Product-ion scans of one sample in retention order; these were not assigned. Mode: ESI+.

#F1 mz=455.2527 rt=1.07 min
[59.0622,33]
[119.0845,1]
[143.1195,1]
[187.1465,1]
[247.1744,1]
[304.1693,1]
[335.1572,1]
[337.2119,1]
[366.2272,1]
[369.9491,1]
[395.1313,3]
[397.1999,3]
[437.3195,1]
[438.2587,2]
[455.2527,100]

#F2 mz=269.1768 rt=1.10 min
[57.0712,4]
[80.9744,7]
[82.9789,6]
[98.9852,100]
[99.9889,5]
[100.9891,93]
[139.1190,3]
[153.1092,3]
[155.0479,10]
[156.0496,12]
[157.0513,24]
[191.1716,2]
[212.1136,14]
[213.1156,38]
[227.1474,3]
[251.1966,3]
[252.1599,3]
[269.1786,48]

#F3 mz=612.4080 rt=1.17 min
[88.1131,2]
[223.0508,6]
[271.2041,4]
[279.1145,14]
[281.0466,3]
[335.1775,10]
[483.0385,8]
[539.0952,23]
[595.1624,100]
[603.9042,7]
[612.4095,36]

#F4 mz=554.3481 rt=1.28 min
[100.1115,10]
[104.1057,3]
[119.0872,5]
[140.0680,2]
[184.0659,2]
[184.0759,2]
[211.2093,5]
[277.2141,2]
[355.2633,2]
[359.2568,2]
[363.2620,2]
[413.2676,31]
[455.2424,14]
[465.3638,3]
[483.3849,5]
[494.3192,3]
[496.3486,2]
[501.3808,6]
[501.4037,9]
[503.1683,2]
[507.2440,3]
[519.4051,36]
[537.4094,18]
[537.4279,4]
[542.3126,13]
[542.3464,6]
[544.3492,4]
[554.3434,100]

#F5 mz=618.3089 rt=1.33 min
[86.1013,1]
[100.1105,1]
[104.1071,4]
[162.9473,1]
[282.0481,1]
[319.1938,4]
[439.1870,2]
[443.1852,2]
[455.1909,5]
[499.2020,1]
[499.2167,1]
[502.2638,8]
[545.1615,1]
[558.2840,14]
[559.1699,3]
[618.3030,100]

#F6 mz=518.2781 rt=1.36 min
[86.0990,2]
[88.1130,11]
[146.9817,23]
[257.2478,3]
[313.2730,41]
[335.2546,2]
[459.2490,100]
[516.6950,2]

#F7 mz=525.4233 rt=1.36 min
[59.0616,10]
[111.0935,7]
[120.9665,3]
[123.0908,12]
[147.0864,5]
[185.0861,7]
[384.2547,11]
[402.2592,11]
[425.2012,8]
[425.2172,7]
[443.1866,30]
[464.2290,41]
[466.2533,6]
[466.2914,9]
[481.2195,6]
[481.2457,18]
[482.2129,6]
[482.2387,100]
[482.2620,9]
[483.1613,9]
[508.4042,9]
[525.4247,71]

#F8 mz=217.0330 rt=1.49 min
[54.9879,9]
[55.0584,4]
[68.9999,6]
[91.0521,5]
[98.9764,100]
[101.0608,4]
[111.0433,6]
[115.9637,5]
[118.0888,5]
[119.0907,7]
[129.0183,10]
[129.0731,3]
[139.0253,3]
[141.0739,6]
[142.0748,4]
[143.0860,3]
[155.0707,22]
[157.0170,43]
[157.1038,9]
[158.0141,19]
[158.0642,4]
[158.0891,4]
[159.0337,3]
[161.1328,6]
[173.0808,13]
[199.0940,3]
[200.0945,3]
[217.0324,10]

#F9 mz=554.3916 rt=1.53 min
[104.1084,2]
[184.0740,14]
[478.3274,8]
[496.3401,100]
[554.3937,12]

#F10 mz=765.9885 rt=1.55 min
[459.2485,22]
[518.3214,100]
[519.3192,4]
[765.9866,17]

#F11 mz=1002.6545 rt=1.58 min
[104.1086,1]
[184.0732,1]
[459.2487,1]
[478.3238,1]
[496.3355,8]
[518.3199,7]
[519.3204,1]
[534.2944,1]
[754.9925,1]
[991.6643,19]
[992.6596,2]
[999.4448,1]
[1002.6484,100]

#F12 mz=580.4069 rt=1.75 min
[104.1076,2]
[184.0720,13]
[504.3446,6]
[522.3545,100]
[580.4091,16]

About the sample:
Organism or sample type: Homo sapiens
Sample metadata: material: plasma; treatment: rest; method: reversed-phase LC-MS, positive mode, QTOF; clinical group: scleroderma, high risk, borderline pulmonary pressures
Project: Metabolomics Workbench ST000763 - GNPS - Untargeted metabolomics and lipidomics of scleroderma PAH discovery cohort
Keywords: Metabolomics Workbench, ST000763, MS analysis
